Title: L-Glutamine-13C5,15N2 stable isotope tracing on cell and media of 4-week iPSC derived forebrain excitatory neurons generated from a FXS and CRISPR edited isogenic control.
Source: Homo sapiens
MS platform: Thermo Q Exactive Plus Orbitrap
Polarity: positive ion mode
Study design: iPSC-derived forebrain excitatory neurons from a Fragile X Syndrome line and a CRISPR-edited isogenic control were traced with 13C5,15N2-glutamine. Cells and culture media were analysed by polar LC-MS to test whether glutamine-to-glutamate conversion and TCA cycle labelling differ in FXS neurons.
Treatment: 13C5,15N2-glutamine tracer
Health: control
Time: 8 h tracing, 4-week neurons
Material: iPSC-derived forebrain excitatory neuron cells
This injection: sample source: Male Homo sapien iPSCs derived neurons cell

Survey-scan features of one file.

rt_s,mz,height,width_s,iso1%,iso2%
803,111.092,2.9e6,77,-,-
803,112.087,1.7e6,23,-,-
803,139.123,1.1e6,23,-,-
807,74.097,1.3e7,12,-,-
807,72.081,3.4e6,12,-,-
815,87.092,1.3e6,26,-,-
815,139.123,1.0e6,35,-,-
816,88.076,6.7e6,14,-,-
816,131.118,2.7e6,67,-,-
816,112.087,1.9e6,13,6,-
816,130.159,1.8e6,20,-,-
820,74.097,1.3e7,13,-,-
823,171.149,4.1e6,13,-,-
823,118.087,1.1e6,6,-,-
828,112.087,1.3e6,17,-,-
830,100.113,1.4e6,16,-,-
832,123.056,2.8e6,48,-,-
835,116.071,3.4e6,29,-,-
838,171.149,4.0e6,7,-,-
839,88.076,6.6e6,16,-,-
839,130.159,1.8e6,13,-,-
839,100.113,1.4e6,7,-,-
839,87.092,1.3e6,16,-,-
839,118.087,1.1e6,6,-,-
846,123.056,2.8e6,9,-,-
851,74.097,1.4e7,20,-,-
851,88.076,6.7e6,7,-,-
851,139.123,9.9e5,9,-,-
852,130.159,1.7e6,10,-,-
854,88.076,6.7e6,10,-,-
861,131.118,2.3e6,36,-,-
864,72.081,3.6e6,55,-,-
867,74.097,1.3e7,25,-,-
867,100.113,1.4e6,19,-,-
868,123.056,3.1e6,23,-,-
870,123.041,1.9e6,146,-,-
874,114.092,1.6e6,23,-,-
878,74.097,1.3e7,9,-,-
878,72.081,3.7e6,16,-,-
883,139.123,9.8e5,36,-,-
887,74.097,1.2e7,4,-,-
890,88.076,6.8e6,9,-,-
893,74.097,1.5e7,20,5,-
893,171.149,4.4e6,59,-,-
893,130.159,1.9e6,44,-,-
894,88.076,7.1e6,14,-,-
894,113.108,5.5e6,214,-,-
894,72.081,4.3e6,16,-,-
894,116.071,3.7e6,59,-,-
894,123.056,3.1e6,16,-,-
894,118.087,1.2e6,87,-,-
896,114.092,1.6e6,22,-,-
903,72.081,4.5e6,10,-,-
904,130.159,1.9e6,9,-,-
909,88.076,7.1e6,6,-,-
909,130.159,1.9e6,27,-,-
910,116.071,3.8e6,63,-,-
910,131.118,2.7e6,23,-,-
910,139.123,1.1e6,23,-,-
912,72.081,4.5e6,10,-,-
912,115.123,1.8e6,68,-,-
915,114.092,1.7e6,51,-,-
915,139.123,9.9e5,17,-,-
919,74.097,1.5e7,25,-,-
919,72.081,4.5e6,7,-,-
919,123.056,3.2e6,23,-,-
932,123.056,3.3e6,25,-,-
936,88.076,7.0e6,29,-,-
938,72.081,4.4e6,17,-,-
945,139.123,9.7e5,37,-,-
946,131.118,3.4e6,36,-,-
946,130.159,1.8e6,14,-,-
948,88.076,6.9e6,19,-,-
949,74.097,1.4e7,17,-,-
953,123.056,3.3e6,10,-,-
961,72.081,5.0e6,13,-,-
962,74.097,1.4e7,12,-,-
962,131.118,3.1e6,12,-,-
962,118.087,1.0e6,16,-,-
964,88.076,6.8e6,6,-,-
965,72.081,5.2e6,9,-,-
969,88.076,7.0e6,7,-,-
971,74.097,1.5e7,10,-,-
971,131.118,3.5e6,14,-,-
972,130.159,2.0e6,26,-,-
972,114.092,1.7e6,10,-,-
978,123.056,3.5e6,24,-,-
984,139.123,1.0e6,19,-,-
985,74.097,1.5e7,6,-,-
987,88.076,6.5e6,6,-,-
